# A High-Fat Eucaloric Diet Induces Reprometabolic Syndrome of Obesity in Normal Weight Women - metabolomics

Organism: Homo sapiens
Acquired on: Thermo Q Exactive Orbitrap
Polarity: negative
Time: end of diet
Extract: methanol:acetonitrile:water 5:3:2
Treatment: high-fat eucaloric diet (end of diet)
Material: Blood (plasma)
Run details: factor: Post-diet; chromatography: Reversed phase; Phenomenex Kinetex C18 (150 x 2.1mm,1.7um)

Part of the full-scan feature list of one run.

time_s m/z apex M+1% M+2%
160 185.057 1.0e5 - -
160 173.065 9.6e4 - -
160 174.041 9.4e4 - -
160 162.030 9.1e4 - -
160 535.403 9.0e4 - -
160 231.088 8.3e4 - -
160 281.127 8.3e4 - -
160 137.082 7.7e4 - -
160 126.030 7.6e4 - -
160 267.101 7.5e4 - -
160 205.966 7.3e4 - -
160 227.069 7.3e4 - -
160 495.318 7.1e4 - -
160 206.068 6.8e4 - -
160 217.854 6.6e4 - -
160 168.077 5.3e4 - -
160 414.305 8.6e4 - -
161 239.060 2.6e5 - -
161 291.111 1.2e5 - -
161 313.079 1.2e5 - -
161 265.121 1.1e5 - -
161 147.055 1.1e5 - -
161 250.085 1.0e5 - -
161 276.100 9.9e4 - -
161 267.111 9.8e4 - -
161 192.088 8.5e4 - -
161 135.038 8.4e4 - -
161 230.068 7.7e4 - -
161 185.070 7.5e4 - -
161 212.057 7.4e4 - -
161 296.127 6.8e4 - -
161 439.343 7.1e4 - -
162 299.259 1.3e5 - -
162 87.839 8.9e4 - -
162 724.529 7.9e4 - -
162 146.024 7.6e4 - -
162 465.307 5.7e4 - -
162 160.934 2.7e5 - -
162 116.924 1.8e5 - -
162 97.003 1.1e5 - -
162 127.014 9.3e4 - -
162 557.458 9.1e4 - -
162 112.039 7.6e4 - -
162 595.495 7.5e4 - -
162 418.344 7.0e4 - -
162 551.363 6.5e4 - -
162 457.317 5.9e4 - -
162 93.399 4.8e4 - -
163 367.262 2.4e5 40 -
163 366.269 1.6e5 - -
163 421.333 1.2e5 - -
163 519.318 8.5e4 - -
163 194.905 7.6e4 - -
163 415.209 7.6e4 - -
163 112.998 7.1e4 - -
163 779.570 7.1e4 - -
163 217.854 7.1e4 - -
163 84.020 6.2e4 - -
163 85.173 4.9e4 - -
163 87.951 4.3e4 - -
163 136.890 3.7e5 - -
163 392.284 3.6e5 15 -
163 753.626 3.4e5 - -
163 67.726 3.1e5 - -
163 315.211 2.4e5 - -
163 509.362 1.8e5 - -
163 364.211 1.7e5 - -
163 339.254 1.6e5 - -
163 337.192 1.6e5 - -
163 144.922 1.6e5 - -
163 441.341 1.5e5 - -
163 67.838 1.2e5 - -
163 317.207 1.1e5 - -
163 831.603 1.1e5 - -
163 70.059 1.1e5 - -
163 339.189 1.0e5 - -
163 67.726 9.1e4 - -
163 795.575 8.0e4 - -
163 100.932 3.5e5 - -
163 419.151 3.0e5 - -
163 754.629 2.9e5 - -
163 536.381 2.7e5 - -
163 614.359 2.1e5 50 -
163 463.344 1.6e5 - -
163 135.894 1.5e5 - -
163 587.340 1.0e5 - -
163 868.602 9.0e4 - -
163 132.899 8.2e4 - -
163 143.070 7.9e4 - -
163 132.922 7.3e4 - -
163 165.018 5.4e4 - -
163 116.893 5.2e4 - -
164 218.068 8.0e4 - -
164 157.086 7.1e4 - -
164 116.923 1.5e5 - -
164 582.379 6.6e4 - -
164 169.061 5.3e4 - -
165 116.931 1.4e5 - -
165 890.592 1.2e5 - -
165 481.303 6.4e4 - -
165 404.328 5.4e4 - -
165 229.121 1.0e5 - -
165 161.913 9.0e4 - -
165 201.906 7.8e4 - -
165 137.054 7.8e4 - -
165 124.058 6.5e4 - -
165 291.111 6.4e4 - -
165 77.013 5.9e4 - -
165 227.069 5.8e4 - -
165 205.966 5.1e4 - -
165 80.024 4.4e5 - -
165 93.008 3.9e5 - -
165 134.054 3.1e5 - -
165 119.035 3.0e5 - -
165 65.997 2.8e5 - -
165 66.008 2.7e5 - -
165 89.013 2.4e5 - -
165 155.035 2.4e5 - -
165 117.019 2.2e5 - -
165 98.035 2.1e5 - -
165 94.003 1.9e5 - -
165 115.014 1.8e5 - -
165 231.100 9.1e4 - -
165 201.097 9.0e4 - -
165 347.263 5.0e4 - -
165 474.389 4.8e4 - -
165 217.854 7.1e4 - -
166 843.589 4.3e4 - -
166 433.333 7.5e4 - -
166 387.294 6.8e4 - -
166 876.576 5.7e4 - -
166 375.262 5.5e4 - -
166 93.824 5.0e4 - -
166 103.039 4.7e4 - -
166 450.297 3.8e4 - -
167 517.390 7.2e4 - -
167 671.297 5.7e4 - -
167 669.299 4.9e4 - -
167 87.951 4.4e4 - -
167 571.513 1.3e5 46 -
167 595.495 6.0e4 - -
167 172.051 1.0e5 - -
167 309.205 8.8e4 - -
167 215.093 8.5e4 - -
167 231.089 8.0e4 - -
167 236.094 7.9e4 - -
167 287.223 7.5e4 - -
167 208.063 7.3e4 - -
167 238.110 7.1e4 - -
167 268.096 5.1e4 - -
168 389.289 1.6e5 - -
168 375.274 1.3e5 - -
168 263.105 8.2e4 - -
168 214.092 7.7e4 - -
168 276.100 7.4e4 - -
168 250.085 7.3e4 - -
168 284.127 5.0e4 - -
168 169.061 4.8e4 - -
169 568.363 4.5e4 - -
169 597.529 9.7e4 - -
169 451.292 5.8e4 - -
169 313.239 8.1e4 - -
169 401.291 7.8e4 - -
170 415.307 1.5e5 - -
170 389.331 1.5e5 - -
170 375.319 1.2e5 - -
170 414.305 8.1e4 - -
170 256.846 7.5e4 - -
170 117.932 5.4e4 - -
170 216.853 3.0e5 - -
170 146.965 9.6e4 - -
170 246.100 6.8e4 - -
170 392.320 6.4e4 - -
170 194.905 6.3e4 - -
170 375.326 4.4e4 - -
170 116.893 5.4e4 - -
171 184.915 8.0e4 - -
171 124.058 5.5e4 - -
171 140.939 4.9e4 - -
171 212.057 5.6e4 - -
172 94.028 1.0e5 - -
172 106.003 8.3e4 - -
172 106.046 6.8e4 - -
172 192.089 6.7e4 - -
172 253.084 6.4e4 - -
172 77.013 6.2e4 - -
172 111.038 6.0e4 - -
172 245.116 6.0e4 - -
172 221.104 5.7e4 - -
172 129.029 5.7e4 - -
172 155.045 5.3e4 - -
172 744.549 4.3e4 - -
172 132.922 6.2e4 - -
172 116.923 2.6e5 - -
172 367.358 6.5e4 - -
172 582.379 6.4e4 - -
173 415.322 1.2e5 - -
173 688.582 1.0e5 - -
173 87.839 9.2e4 - -
173 786.673 7.9e4 - -
